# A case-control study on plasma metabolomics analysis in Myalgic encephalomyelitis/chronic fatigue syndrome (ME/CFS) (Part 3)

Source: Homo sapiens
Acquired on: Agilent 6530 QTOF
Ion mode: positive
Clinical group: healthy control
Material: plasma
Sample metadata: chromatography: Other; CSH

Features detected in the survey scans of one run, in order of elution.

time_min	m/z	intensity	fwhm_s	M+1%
1.49	958.933	7.6e3	2	95
1.49	613.419	7.0e3	2	-
1.49	651.445	6.2e3	3	-
1.49	576.284	5.1e3	5	-
1.49	532.901	4.5e3	8	-
1.49	1576.899	4.4e3	2	85
1.49	520.882	3.6e3	5	-
1.49	1039.665	3.5e3	2	-
1.49	624.430	2.9e3	3	-
1.49	1508.983	2.8e3	2	111
1.49	130.100	2.7e3	5	-
1.49	566.319	2.6e3	3	-
1.50	1017.685	9.7e3	2	-
1.50	810.600	5.6e3	5	49
1.50	350.254	4.5e3	5	-
1.50	380.273	3.6e3	3	-
1.50	140.077	2.9e3	9	-
1.50	711.278	2.6e3	3	-
1.51	924.015	4.3e3	27	-
1.51	189.058	2.4e3	8	-
1.51	559.946	2.3e3	6	-
1.52	214.091	4.8e3	25	-
1.52	454.291	4.7e3	3	-
1.52	308.208	2.9e3	2	-
1.52	219.205	2.8e3	7	-
1.52	634.240	2.4e3	5	-
1.53	679.164	6.1e3	3	31
1.53	258.102	5.0e3	9	-
1.53	962.174	3.2e3	4	-
1.53	585.228	1.2e4	3	31
1.53	621.204	2.6e3	4	-
1.54	504.336	3.5e3	7	-
1.54	146.979	2.8e3	14	-
1.54	562.953	2.5e3	13	-
1.54	305.246	2.4e3	7	-
1.55	272.266	3.3e3	7	-
1.57	301.144	6.9e3	45	-
1.57	276.198	3.5e3	27	-
1.57	331.276	2.9e3	3	-
1.57	748.045	2.4e3	9	-
1.57	120.092	2.3e3	2	-
1.58	350.290	5.4e3	4	-
1.58	253.236	4.2e3	4	-
1.59	810.558	2.9e3	3	-
1.60	228.207	3.0e3	6	-
1.61	283.263	5.6e3	7	-
1.61	250.987	5.6e3	5	-
1.61	722.502	3.9e3	4	46
1.61	766.533	3.5e3	4	-
1.61	167.014	2.3e3	18	-
1.62	360.250	5.7e3	3	-
1.62	634.450	4.8e3	4	38
1.62	151.099	4.4e3	9	-
1.63	241.221	5.7e3	9	-
1.63	242.122	5.1e3	37	-
1.63	678.479	4.7e3	3	43
1.63	591.432	2.8e3	3	-
1.63	240.227	2.7e3	16	-
1.63	258.099	5.9e3	20	-
1.63	332.329	4.2e3	2	-
1.63	590.425	4.2e3	4	-
1.63	695.144	4.2e3	17	-
1.63	267.253	2.4e3	8	-
1.64	611.242	7.1e3	4	36
1.64	546.394	4.0e3	3	-
1.64	239.151	3.8e3	8	-
1.64	162.118	3.7e3	5	-
1.64	628.315	2.8e3	4	46
1.64	547.400	2.5e3	3	-
1.65	544.336	4.6e3	3	33
1.65	502.370	3.4e3	5	-
1.66	125.091	7.5e3	3	-
1.66	458.347	2.8e3	3	-
1.66	120.088	2.6e3	6	-
1.66	440.214	2.4e3	17	-
1.66	145.092	2.4e3	3	-
1.67	224.132	2.4e3	4	-
1.68	572.370	3.7e3	4	-
1.68	228.110	3.1e3	5	-
1.69	163.101	2.4e3	4	-
1.69	173.079	2.3e3	5	-
1.70	341.351	3.2e3	2	-
1.71	125.096	7.4e3	5	-
1.72	205.187	2.4e3	4	-
1.73	380.277	3.3e3	6	-
1.73	559.950	3.1e3	18	-
1.73	146.980	2.8e3	23	-
1.73	391.287	2.8e3	12	-
1.73	367.272	2.6e3	5	-
1.74	228.210	2.9e3	3	-
1.74	126.096	2.6e3	6	-
1.75	348.304	2.7e3	3	-
1.76	482.360	1.2e4	5	24
1.76	237.169	3.2e3	4	-
1.78	535.912	2.9e3	7	-
1.78	346.239	7.4e3	3	-
1.79	253.236	4.0e3	4	-
1.82	284.328	6.6e3	4	-
1.82	138.125	5.3e3	24	-
1.82	140.080	2.9e3	5	-
